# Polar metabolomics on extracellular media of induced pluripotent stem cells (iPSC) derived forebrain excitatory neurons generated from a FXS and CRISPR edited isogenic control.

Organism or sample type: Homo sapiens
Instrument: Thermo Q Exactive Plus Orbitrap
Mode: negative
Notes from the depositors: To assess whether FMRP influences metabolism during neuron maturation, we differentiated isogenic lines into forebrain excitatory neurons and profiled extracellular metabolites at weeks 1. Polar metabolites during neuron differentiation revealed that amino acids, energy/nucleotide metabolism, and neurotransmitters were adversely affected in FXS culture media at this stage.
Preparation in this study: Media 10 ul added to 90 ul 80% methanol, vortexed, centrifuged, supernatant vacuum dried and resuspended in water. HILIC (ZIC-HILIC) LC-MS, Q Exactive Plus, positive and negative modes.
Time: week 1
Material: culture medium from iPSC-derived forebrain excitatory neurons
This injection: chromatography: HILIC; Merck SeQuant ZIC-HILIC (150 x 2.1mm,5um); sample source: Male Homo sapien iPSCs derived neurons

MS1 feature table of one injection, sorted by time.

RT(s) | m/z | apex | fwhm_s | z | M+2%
403 | 211.073 | 1.7e5 | 9 | - | -
403 | 165.077 | 1.7e5 | 10 | - | -
403 | 158.071 | 1.7e5 | 13 | - | -
403 | 178.061 | 1.7e5 | 10 | - | -
403 | 156.056 | 1.7e5 | 13 | - | -
403 | 188.057 | 1.6e5 | 11 | - | -
403 | 137.046 | 1.6e5 | 6 | - | -
403 | 138.030 | 1.6e5 | 11 | - | -
403 | 159.030 | 1.6e5 | 11 | - | -
403 | 164.082 | 1.6e5 | 14 | - | -
403 | 205.073 | 1.6e5 | 7 | - | -
403 | 176.057 | 1.5e5 | 7 | - | -
403 | 142.040 | 1.5e5 | 11 | - | -
403 | 98.035 | 1.5e5 | 6 | - | -
403 | 155.035 | 1.5e5 | 10 | - | -
403 | 151.050 | 1.5e5 | 10 | - | -
403 | 140.045 | 1.4e5 | 6 | - | -
403 | 199.062 | 1.4e5 | 10 | - | -
403 | 255.100 | 1.4e5 | 9 | - | -
403 | 104.024 | 1.4e5 | 13 | - | -
403 | 169.051 | 1.3e5 | 11 | - | -
403 | 199.073 | 1.3e5 | 11 | - | -
403 | 226.073 | 1.3e5 | 9 | - | -
403 | 241.084 | 1.3e5 | 11 | - | -
403 | 151.062 | 1.3e5 | 11 | - | -
403 | 162.030 | 1.3e5 | 10 | - | -
403 | 96.008 | 1.2e5 | 20 | - | -
403 | 170.046 | 1.2e5 | 9 | - | -
403 | 135.019 | 1.2e5 | 9 | - | -
403 | 193.072 | 1.2e5 | 26 | - | -
403 | 220.083 | 1.2e5 | 17 | - | -
403 | 94.040 | 1.1e5 | 6 | - | -
403 | 180.077 | 1.1e5 | 33 | - | -
403 | 143.035 | 1.1e5 | 9 | - | -
403 | 201.089 | 1.1e5 | 10 | - | -
403 | 177.041 | 1.1e5 | 11 | - | -
403 | 230.068 | 1.1e5 | 4 | - | -
403 | 79.029 | 1.1e5 | 10 | - | -
403 | 203.057 | 1.1e5 | 11 | - | -
403 | 229.084 | 1.0e5 | 9 | - | -
403 | 182.046 | 1.0e5 | 11 | - | -
403 | 266.116 | 1.0e5 | 3 | - | -
403 | 176.082 | 1.0e5 | 19 | - | -
403 | 240.089 | 1.0e5 | 10 | - | -
403 | 172.070 | 1.0e5 | 11 | - | -
403 | 172.051 | 9.9e4 | 13 | - | -
403 | 227.105 | 9.8e4 | 6 | - | -
403 | 189.041 | 9.8e4 | 6 | - | -
403 | 212.057 | 9.5e4 | 6 | - | -
403 | 252.100 | 9.4e4 | 6 | - | -
403 | 167.057 | 9.4e4 | 79 | - | -
403 | 119.035 | 9.0e4 | 7 | - | -
403 | 115.014 | 9.0e4 | 13 | - | -
403 | 117.045 | 9.0e4 | 10 | - | -
403 | 158.054 | 9.0e4 | 13 | - | -
403 | 144.019 | 8.6e4 | 10 | - | -
403 | 215.093 | 8.6e4 | 37 | - | -
403 | 115.029 | 8.3e4 | 11 | - | -
403 | 215.068 | 7.9e4 | 6 | - | -
403 | 149.082 | 7.7e4 | 9 | - | -
403 | 219.088 | 7.6e4 | 9 | - | -
403 | 246.990 | 7.4e4 | 16 | - | -
403 | 190.062 | 7.4e4 | 11 | - | -
403 | 246.100 | 7.4e4 | 6 | - | -
403 | 178.073 | 7.2e4 | 6 | - | -
403 | 197.083 | 7.1e4 | 27 | - | -
403 | 218.068 | 6.9e4 | 10 | - | -
403 | 197.057 | 6.8e4 | 11 | - | -
403 | 207.088 | 6.6e4 | 7 | - | -
403 | 181.051 | 6.5e4 | 11 | - | -
403 | 229.072 | 6.4e4 | 17 | - | -
403 | 217.084 | 6.3e4 | 10 | - | -
403 | 344.042 | 6.2e4 | 11 | - | -
403 | 126.019 | 6.1e4 | 16 | - | -
403 | 249.089 | 6.0e4 | 10 | - | -
403 | 115.003 | 5.9e4 | 49 | - | -
403 | 214.109 | 5.9e4 | 19 | - | -
403 | 129.074 | 5.8e4 | 17 | - | -
403 | 112.050 | 5.7e4 | 37 | - | -
403 | 215.056 | 5.5e4 | 30 | - | -
403 | 254.105 | 5.5e4 | 10 | - | -
403 | 100.003 | 5.4e4 | 7 | - | -
403 | 115.050 | 5.2e4 | 14 | - | -
403 | 95.060 | 5.2e4 | 7 | - | -
403 | 141.066 | 5.2e4 | 16 | - | -
403 | 231.100 | 5.1e4 | 9 | - | -
403 | 93.045 | 5.1e4 | 7 | - | -
403 | 241.121 | 5.1e4 | 4 | - | -
403 | 96.044 | 5.0e4 | 6 | - | -
403 | 239.069 | 5.0e4 | 10 | - | -
403 | 192.077 | 4.9e4 | 13 | - | -
403 | 270.111 | 4.8e4 | 6 | - | -
403 | 221.067 | 4.7e4 | 6 | - | -
403 | 257.079 | 4.6e4 | 9 | - | -
403 | 263.105 | 4.5e4 | 6 | - | -
403 | 238.085 | 4.5e4 | 3 | - | -
403 | 233.104 | 4.5e4 | 4 | - | -
403 | 312.122 | 4.4e4 | 4 | - | -
403 | 285.111 | 4.3e4 | 4 | - | -
403 | 176.065 | 4.3e4 | 7 | - | -
403 | 234.100 | 4.1e4 | 10 | - | -
403 | 245.115 | 4.0e4 | 6 | - | -
403 | 231.088 | 3.9e4 | 11 | - | -
403 | 226.085 | 3.9e4 | 11 | - | -
403 | 242.080 | 3.8e4 | 4 | - | -
403 | 103.002 | 3.5e4 | 10 | - | -
403 | 283.131 | 3.1e4 | 4 | - | -
403 | 271.095 | 4.6e4 | 10 | - | -
403 | 252.089 | 3.8e4 | 11 | - | -
404 | 154.061 | 1.2e5 | 29 | - | -
404 | 221.154 | 8.6e4 | 41 | - | -
404 | 244.119 | 5.4e4 | 21 | - | -
404 | 173.957 | 5.0e4 | 6 | - | -
404 | 124.039 | 4.8e4 | 6 | - | -
404 | 236.093 | 4.3e4 | 7 | - | -
404 | 260.013 | 4.3e4 | 10 | - | -
404 | 296.127 | 4.3e4 | 13 | - | -
404 | 270.100 | 3.1e4 | 7 | - | -
404 | 226.092 | 3.1e4 | 4 | - | -
406 | 251.101 | 1.2e5 | 10 | - | -
406 | 79.956 | 9.5e4 | 24 | - | -
406 | 132.029 | 9.4e4 | 11 | - | -
406 | 140.985 | 8.0e4 | 18 | - | -
406 | 328.102 | 6.8e4 | 15 | - | -
406 | 362.086 | 6.2e4 | 16 | - | -
406 | 325.144 | 3.8e4 | 11 | - | -
406 | 288.021 | 3.8e4 | 7 | - | -
406 | 249.150 | 3.1e4 | 4 | - | -
407 | 168.033 | 2.4e5 | 14 | - | -
407 | 165.091 | 8.9e4 | 95 | - | -
407 | 188.023 | 6.6e4 | 20 | - | -
407 | 132.066 | 5.6e4 | 7 | - | -
408 | 242.041 | 8.3e4 | 25 | - | -
408 | 317.112 | 7.2e4 | 13 | 1 | -
409 | 146.965 | 2.2e5 | 37 | - | -
409 | 114.094 | 2.0e5 | 9 | - | -
409 | 269.099 | 6.6e4 | 11 | - | -
409 | 240.143 | 4.0e4 | 9 | - | -
410 | 119.072 | 1.6e5 | 14 | - | -
410 | 203.013 | 8.9e4 | 21 | - | -
410 | 142.086 | 8.4e4 | 65 | - | -
410 | 294.179 | 6.8e4 | 17 | - | -
410 | 236.105 | 5.5e4 | 23 | 1 | -
410 | 116.034 | 4.9e4 | 10 | - | -
410 | 406.903 | 4.4e4 | 30 | - | -
410 | 221.104 | 4.3e4 | 9 | - | -
410 | 339.094 | 4.2e4 | 13 | - | -
410 | 163.112 | 4.0e4 | 6 | - | -
410 | 253.145 | 3.8e4 | 11 | - | -
410 | 271.132 | 3.6e4 | 4 | - | -
410 | 233.068 | 3.5e4 | 4 | - | -
410 | 404.105 | 4.0e4 | 27 | - | -
412 | 105.018 | 2.8e5 | 13 | - | -
412 | 172.046 | 1.4e5 | 18 | - | -
412 | 119.049 | 9.4e4 | 9 | - | -
412 | 139.006 | 9.0e4 | 27 | - | -
412 | 285.039 | 5.9e4 | 10 | - | -
412 | 123.901 | 5.5e4 | 7 | - | -
412 | 223.039 | 5.1e4 | 13 | - | -
412 | 253.050 | 4.9e4 | 7 | - | -
412 | 227.093 | 4.9e4 | 45 | - | -
412 | 407.255 | 3.9e4 | 10 | - | -
412 | 427.087 | 3.8e4 | 14 | - | -
412 | 333.077 | 3.3e4 | 14 | - | -
412 | 392.159 | 3.2e4 | 16 | - | -
412 | 294.135 | 3.1e4 | 21 | - | -
413 | 166.017 | 1.2e5 | 13 | - | -
413 | 127.050 | 9.0e4 | 53 | - | -
413 | 103.998 | 8.8e4 | 47 | - | -
413 | 182.963 | 7.7e4 | 99 | - | -
413 | 236.024 | 4.8e4 | 4 | - | -
413 | 586.181 | 4.8e4 | 11 | - | -
413 | 259.095 | 4.2e4 | 9 | - | -
413 | 221.067 | 4.0e4 | 4 | - | -
413 | 308.013 | 3.6e4 | 29 | - | -
413 | 508.164 | 3.4e4 | 10 | 1 | -
413 | 271.228 | 3.2e4 | 4 | - | -
413 | 403.173 | 3.2e4 | 9 | - | -
413 | 594.212 | 3.4e4 | 11 | 1 | -
414 | 114.094 | 2.2e5 | 10 | - | -
414 | 267.066 | 1.9e5 | 18 | - | -
414 | 114.018 | 1.8e5 | 10 | - | -
414 | 391.155 | 1.6e5 | 13 | - | -
414 | 142.050 | 1.4e5 | 39 | - | -
414 | 138.022 | 1.2e5 | 13 | - | -
414 | 405.105 | 1.2e5 | 13 | 1 | -
414 | 117.045 | 6.3e4 | 37 | - | -
414 | 240.100 | 6.1e4 | 4 | - | -
414 | 389.143 | 5.9e4 | 10 | 1 | -
414 | 265.148 | 5.8e4 | 37 | - | -
414 | 94.040 | 5.6e4 | 6 | - | -
414 | 215.056 | 5.6e4 | 49 | - | -
414 | 146.046 | 5.3e4 | 6 | - | -
414 | 199.091 | 4.9e4 | 13 | - | -
414 | 94.971 | 4.3e4 | 21 | - | -
414 | 192.077 | 4.2e4 | 6 | - | -
414 | 250.085 | 3.9e4 | 10 | - | -
414 | 137.054 | 3.9e4 | 7 | - | -
414 | 254.080 | 3.6e4 | 4 | - | -
414 | 223.109 | 3.4e4 | 7 | - | -
